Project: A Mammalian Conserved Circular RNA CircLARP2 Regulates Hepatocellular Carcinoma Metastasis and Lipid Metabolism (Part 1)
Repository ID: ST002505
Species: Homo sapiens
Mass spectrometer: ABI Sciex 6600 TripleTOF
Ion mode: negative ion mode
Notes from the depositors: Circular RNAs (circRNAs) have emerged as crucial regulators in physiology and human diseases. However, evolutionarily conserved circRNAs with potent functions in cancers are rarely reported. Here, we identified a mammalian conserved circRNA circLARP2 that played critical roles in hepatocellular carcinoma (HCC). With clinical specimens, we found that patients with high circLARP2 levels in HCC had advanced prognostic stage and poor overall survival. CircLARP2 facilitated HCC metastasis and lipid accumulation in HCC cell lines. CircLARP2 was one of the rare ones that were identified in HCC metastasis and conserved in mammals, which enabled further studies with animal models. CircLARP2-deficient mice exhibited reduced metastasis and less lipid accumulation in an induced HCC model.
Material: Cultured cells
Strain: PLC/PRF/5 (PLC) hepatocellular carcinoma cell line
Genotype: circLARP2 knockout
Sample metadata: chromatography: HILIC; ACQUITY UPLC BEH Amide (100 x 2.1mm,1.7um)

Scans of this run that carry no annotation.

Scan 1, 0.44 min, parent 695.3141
<MZ>59.015 265.150 309.165 449.279 467.296 569.222 569.256 653.295 671.216 671.263 671.314 672.294 693.103 695.313</MZ>
<height>84 17 17 17 17 67 34 17 17 67 17 17 17 999</height>

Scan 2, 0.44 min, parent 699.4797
<MZ>59.014 61.986 68.990 391.469 467.296 508.283 509.243 509.269 569.245 586.298 671.260 695.313 696.299 699.469</MZ>
<height>39 77 39 39 39 77 39 39 39 39 39 632 77 999</height>

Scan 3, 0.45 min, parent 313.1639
<MZ>61.993 91.019 91.027 96.959 112.989 121.922 123.900 185.012 215.917 267.070 283.103</MZ>
<height>333 333 333 333 666 333 999 999 666 333 666</height>

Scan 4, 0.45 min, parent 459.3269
<MZ>61.988 68.992 185.004 227.993 313.161 323.158 353.182 441.093 459.327</MZ>
<height>18 18 18 18 73 18 18 18 999</height>

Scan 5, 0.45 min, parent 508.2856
<MZ>42.000 112.987 232.132 318.144 459.245 459.327 460.312</MZ>
<height>114 57 114 57 57 999 114</height>

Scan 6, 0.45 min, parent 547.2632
<MZ>467.299 468.314 529.290</MZ>
<height>999 45 53</height>

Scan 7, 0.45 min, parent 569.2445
<MZ>96.961 449.297 467.305 566.349 567.470</MZ>
<height>47 249 158 999 36</height>

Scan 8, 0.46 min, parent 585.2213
<MZ>96.959 159.087 235.137 409.234 449.291 566.343 566.376 567.447 569.245 570.238 570.252</MZ>
<height>39 59 39 39 186 108 58 39 999 150 59</height>

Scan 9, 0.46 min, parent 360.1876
<MZ>41.999 79.955 126.128 236.099 360.188</MZ>
<height>314 999 314 157 629</height>

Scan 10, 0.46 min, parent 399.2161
<MZ>325.187 339.195 341.209 374.237 375.238 399.211</MZ>
<height>64 43 43 999 43 417</height>

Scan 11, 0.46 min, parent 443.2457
<MZ>68.996 96.957 112.989 159.087 265.154 290.889 325.177 337.200 347.194 359.156 360.156 363.218 363.229 374.232 399.216 403.264 404.278 427.219 428.210 443.244</MZ>
<height>36 36 36 36 36 36 36 36 36 999 72 108 36 36 36 961 72 447 72 72</height>

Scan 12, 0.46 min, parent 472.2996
<MZ>59.014 205.159 266.123 359.146 360.153 363.215 392.245 403.261 404.266 427.216</MZ>
<height>250 749 749 999 250 250 250 749 250 749</height>

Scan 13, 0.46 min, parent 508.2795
<MZ>41.999 266.127 299.777 359.130 472.276 472.306 473.275 506.669 508.277</MZ>
<height>163 109 54 54 109 272 358 54 999</height>

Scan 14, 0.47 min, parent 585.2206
<MZ>79.959 96.957 146.964 159.085 232.136 235.130 326.176 367.216 409.211 449.264 449.297 472.279 473.281 508.248 508.277 509.246 583.362 585.217</MZ>
<height>23 23 23 23 23 23 23 23 23 23 46 23 23 46 116 23 23 999</height>

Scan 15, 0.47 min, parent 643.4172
<MZ>235.130 339.195 367.190 368.151 449.279 508.273 569.229 569.249 585.104 585.210 585.251 585.336 586.213</MZ>
<height>144 144 144 144 144 288 288 288 144 999 573 433 288</height>

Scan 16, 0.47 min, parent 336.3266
<MZ>42.000 58.032 61.987 79.962 96.960 127.067 249.158 273.086 305.217</MZ>
<height>246 123 61 184 184 61 61 123 999</height>

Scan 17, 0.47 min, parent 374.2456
<MZ>232.102 290.180</MZ>
<height>999 922</height>

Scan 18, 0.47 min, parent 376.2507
<MZ>374.240 376.251</MZ>
<height>999 137</height>

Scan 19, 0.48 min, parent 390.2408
<MZ>59.013 79.953 80.965 96.963 175.016 220.108 232.087 248.099 283.261 289.030 289.152 291.201 305.161 305.181 305.213 333.174 372.215 374.234 376.044 376.246 390.239</MZ>
<height>23 12 12 23 23 12 35 12 12 12 35 12 12 23 58 23 35 252 12 349 999</height>

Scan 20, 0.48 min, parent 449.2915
<MZ>374.243 375.241 390.239 449.294</MZ>
<height>999 49 44 57</height>

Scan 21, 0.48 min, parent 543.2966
<MZ>59.015</MZ>
<height>999</height>

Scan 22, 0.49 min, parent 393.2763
<MZ>59.014 61.987 79.959 80.961 96.961 123.997 257.146 277.186 283.256 283.273 299.906 305.203 305.215 311.165 311.274 311.294 319.210 320.222 333.151 372.209 372.231 390.227 391.230</MZ>
<height>165 41 82 41 165 41 41 41 82 82 41 41 82 165 41 41 41 41 41 41 41 999 41</height>

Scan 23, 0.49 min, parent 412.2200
<MZ>59.010 61.987 79.960 96.961 153.009 277.174 311.167 325.180 325.197 326.169 326.197 327.139 339.188 351.968 353.021 353.039 353.179 353.195 354.048 355.051 355.178 374.229 374.243 377.192</MZ>
<height>250 500 250 250 250 250 500 749 250 250 250 250 500 250 250 749 250 250 500 250 500 999 500 250</height>

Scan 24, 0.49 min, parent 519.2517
<MZ>374.240 375.244 459.324</MZ>
<height>999 69 46</height>

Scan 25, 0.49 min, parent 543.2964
<MZ>59.014</MZ>
<height>999</height>

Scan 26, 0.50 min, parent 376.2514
<MZ>44.997 61.989 79.958 80.964 80.971 93.032 96.960 127.051 183.013 273.083 284.106 289.075 291.198 293.187 311.145 311.165 311.291 318.206 318.966 353.047 353.129 353.147 353.192 353.213 353.290 353.335 360.134 376.249</MZ>
<height>16 16 66 33 33 16 66 16 16 33 16 16 33 16 16 50 33 33 16 278 16 16 108 66 16 50 16 999</height>

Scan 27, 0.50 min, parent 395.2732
<MZ>45.991 59.015 79.954 96.960 135.068 147.058 177.068 177.079 255.232 259.168 277.167 277.186 277.195 297.240 300.907 311.165 311.301 319.222 337.175 352.034 390.255 393.203 393.234 395.273</MZ>
<height>182 999 182 547 182 182 182 182 365 182 365 547 182 182 182 182 547 365 182 182 182 182 547 365</height>

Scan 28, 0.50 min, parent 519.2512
<MZ>59.014 132.992 283.271 311.162 417.324 439.268 459.309</MZ>
<height>999 107 85 43 43 64 43</height>

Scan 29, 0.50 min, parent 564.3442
<MZ>41.998 564.338</MZ>
<height>12 999</height>

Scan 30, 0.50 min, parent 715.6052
<MZ>91.039 283.261 284.265 564.341 565.353</MZ>
<height>49 999 34 504 32</height>

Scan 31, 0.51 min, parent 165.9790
<MZ>57.979 63.942 92.028 92.038 93.043 102.039 121.031 134.008 151.025 165.982</MZ>
<height>925 59 118 59 59 177 118 999 59 664</height>

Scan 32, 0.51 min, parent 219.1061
<MZ>68.996 79.959 80.965 82.954 98.951 111.079 112.986 119.990 124.000 124.019 124.941 139.039 195.135</MZ>
<height>367 459 130 659 43 43 130 999 87 130 87 43 87</height>

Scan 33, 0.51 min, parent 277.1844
<MZ>79.959 80.966 93.034 197.065 205.163 233.191 277.181</MZ>
<height>999 167 408 43 43 106 576</height>

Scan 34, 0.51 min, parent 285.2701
<MZ>283.263 285.268</MZ>
<height>999 124</height>

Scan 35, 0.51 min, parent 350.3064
<MZ>41.998 57.034 61.988 79.955 80.964 95.951 96.957 112.973 141.129 153.004 155.142 167.143 181.158 182.149 183.005 184.022 193.160 207.181 208.173 225.216 226.172 252.194 265.150 265.161 271.074 272.077 283.256 291.191 292.201 293.185 297.151 297.211 297.240 297.270 332.293 333.290</MZ>
<height>238 79 158 238 158 79 158 79 158 79 238 238 79 79 238 158 679 317 79 79 79 79 238 158 79 79 158 79 79 79 999 79 394 79 158 158</height>

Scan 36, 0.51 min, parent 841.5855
<MZ>91.043 283.266 284.265 335.191</MZ>
<height>39 999 50 52</height>

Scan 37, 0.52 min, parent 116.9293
<MZ>99.926</MZ>
<height>999</height>

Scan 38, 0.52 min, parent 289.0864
<MZ>59.015 61.988 79.954 80.961 93.034 107.053 176.036 179.107 217.057 241.068 243.077 255.237 270.063 271.073 272.071</MZ>
<height>103 52 155 52 155 103 52 52 52 103 103 999 679 338 52</height>

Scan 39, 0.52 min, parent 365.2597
<MZ>59.013 94.981 96.959 96.970 183.009 183.023 281.248 283.257 285.236 297.154 297.251 297.278</MZ>
<height>108 34 52 34 52 34 34 999 52 142 52 34</height>

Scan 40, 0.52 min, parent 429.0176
<MZ>93.037 156.998 271.077 272.082 283.264 365.338 371.057 372.059 375.030</MZ>
<height>76 40 169 129 117 84 999 51 87</height>
